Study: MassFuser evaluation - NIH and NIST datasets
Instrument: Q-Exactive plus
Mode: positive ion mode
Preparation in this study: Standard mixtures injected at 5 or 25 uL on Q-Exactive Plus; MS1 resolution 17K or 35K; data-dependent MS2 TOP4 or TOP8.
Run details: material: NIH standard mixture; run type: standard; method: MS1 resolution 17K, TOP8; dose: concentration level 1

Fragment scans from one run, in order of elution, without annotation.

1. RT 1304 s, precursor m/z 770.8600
730.0284 48
597.3920 49
362.9264 87
226.9517 1000
158.9638 576
90.9764 421
85.9349 39
85.0876 33

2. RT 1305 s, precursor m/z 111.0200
106.0150 23
98.0072 114
97.0096 586
94.0651 22
93.0447 22
89.0020 221
88.0043 1000
83.0604 29
70.0654 345
70.0291 32
69.0451 33

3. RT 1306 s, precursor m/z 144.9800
144.9821 38
121.9661 1000
103.9556 112
62.9294 178

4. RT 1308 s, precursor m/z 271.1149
271.1149 1000
230.1404 32
225.1101 29
148.0871 30
135.0027 406
123.9777 29
93.0510 25

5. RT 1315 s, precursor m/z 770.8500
362.9248 76
349.0090 49
244.1020 45
226.9516 1000
162.9721 50
158.9638 418
154.8578 50
90.9767 424

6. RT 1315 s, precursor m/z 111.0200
106.0150 43
98.0074 113
97.0096 508
89.0020 197
88.0043 1000
83.0606 29
70.0654 368
70.0290 30
69.0450 40

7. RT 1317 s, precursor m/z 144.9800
144.9822 40
121.9661 1000
103.9555 107
62.9295 168

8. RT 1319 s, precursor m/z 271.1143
271.1148 1000
230.1390 52
189.1137 28
162.9986 36
155.0557 25
135.0027 325
100.8857 30
64.9777 32
63.9010 24
60.0450 29

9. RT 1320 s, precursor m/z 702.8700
559.3367 30
533.8006 33
488.7135 31
362.9270 112
324.8100 28
226.9515 1000
158.9641 550
117.0910 28
90.9767 516
59.0498 45

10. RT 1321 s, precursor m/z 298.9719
230.9861 70
184.8884 33
162.9977 1000
135.0029 28
90.9767 279

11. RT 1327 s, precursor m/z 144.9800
144.9823 41
121.9662 1000
103.9556 112
62.9295 177

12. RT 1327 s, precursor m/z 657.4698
657.4708 444
481.4230 70
383.2819 79
349.2353 1000
341.3447 60
329.8887 66
227.1988 88
196.9207 61
140.0527 65
117.8538 59
61.9486 59
57.0703 59

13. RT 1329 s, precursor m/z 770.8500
362.9261 196
324.0335 48
226.9518 1000
226.2695 47
224.7407 38
166.1365 53
158.9643 646
90.9767 593

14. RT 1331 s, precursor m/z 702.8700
627.6597 25
435.8258 20
362.9254 137
321.6554 28
294.9406 32
226.9516 1000
158.9644 514
140.8892 23
90.9767 424
59.0496 34

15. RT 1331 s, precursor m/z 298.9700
230.9861 29
184.8890 34
162.9978 1000
135.0032 30
116.0436 20
95.0101 23
90.9767 307

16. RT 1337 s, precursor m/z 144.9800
144.9822 37
121.9662 1000
103.9556 110
62.9294 161

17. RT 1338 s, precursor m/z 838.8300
430.9147 77
362.9296 123
226.9516 1000
188.0108 45
158.9645 460
131.0584 45
90.9767 260
51.0143 32

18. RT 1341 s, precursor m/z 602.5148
602.5120 1000
527.2123 70
321.2582 91
320.2563 634
301.9190 69
162.9974 129

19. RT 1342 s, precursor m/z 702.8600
536.4934 21
362.9251 139
294.9405 35
226.9517 1000
158.9642 598
90.9766 543
59.0498 40

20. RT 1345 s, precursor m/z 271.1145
271.1149 1000
230.1422 46
225.1091 38
162.9986 28
136.0066 24
135.0031 457
134.9825 27
130.0569 25
56.0098 20

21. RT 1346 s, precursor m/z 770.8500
642.4825 33
520.3771 34
362.9265 155
294.9399 39
226.9516 1000
158.9642 626
91.8855 26
90.9768 508
60.9051 22

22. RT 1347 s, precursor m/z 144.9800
144.9822 40
121.9662 1000
103.9556 112
62.9295 169

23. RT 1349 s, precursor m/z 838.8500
637.1628 59
430.9170 56
362.9260 188
226.9516 1000
199.9331 37
158.9640 524
90.9767 249
89.9571 35

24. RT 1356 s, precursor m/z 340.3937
340.3935 1000
181.1207 37
100.8636 28
69.9911 28
64.9779 32
57.0703 66

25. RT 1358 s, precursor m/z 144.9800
144.9821 36
121.9661 1000
103.9555 118
62.9294 166

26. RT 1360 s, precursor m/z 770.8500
662.5101 29
569.1785 30
410.8696 29
379.1978 29
364.6960 27
362.9293 120
338.2827 30
258.0492 25
256.7526 29
226.9517 1000
158.9641 546
128.9680 30
91.0332 22
90.9767 476

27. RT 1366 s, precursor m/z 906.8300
817.3468 66
712.2673 71
430.9164 83
362.9273 110
310.9699 59
275.8091 75
226.9514 1000
221.1985 54
158.9638 458
119.0857 70
90.9767 339

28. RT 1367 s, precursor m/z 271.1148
271.1149 1000
230.1413 33
225.1104 36
162.9981 29
153.8121 24
135.0027 296
90.9768 25
64.9781 34

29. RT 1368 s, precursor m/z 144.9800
144.9822 39
121.9661 1000
103.9555 117
62.9295 168

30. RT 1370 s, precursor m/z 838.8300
531.8708 31
430.9130 143
362.9268 164
226.9516 1000
168.8473 37
158.9643 467
90.9766 366

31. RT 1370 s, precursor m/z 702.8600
362.9277 150
294.9389 24
226.9517 1000
158.9643 636
90.9767 552

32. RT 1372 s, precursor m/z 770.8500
677.7690 25
637.1251 27
430.9139 36
362.9268 158
294.9391 30
279.8003 29
226.9515 1000
158.9641 582
136.8781 24
90.9766 481

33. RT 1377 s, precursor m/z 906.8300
430.9140 79
376.1168 55
362.9259 235
279.2285 45
226.9516 1000
207.7710 53
158.9638 546
90.9767 309

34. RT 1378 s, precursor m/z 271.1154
271.1154 1000
258.8860 55
230.1426 65
162.9989 66
135.0029 634
127.0636 51
98.0224 56
90.0141 62
50.9336 47

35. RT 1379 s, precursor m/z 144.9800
144.9822 40
121.9662 1000
103.9556 112
62.9295 168

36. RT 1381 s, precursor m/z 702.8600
682.3114 23
362.9268 102
226.9744 34
226.9516 1000
158.9641 550
90.9767 461

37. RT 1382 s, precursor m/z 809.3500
589.3246 74
537.3939 321
417.7808 82
383.7936 70
226.9518 828
207.2480 85
158.9642 773
90.9767 1000
84.1211 61
62.9921 57
58.9387 56
51.0447 50
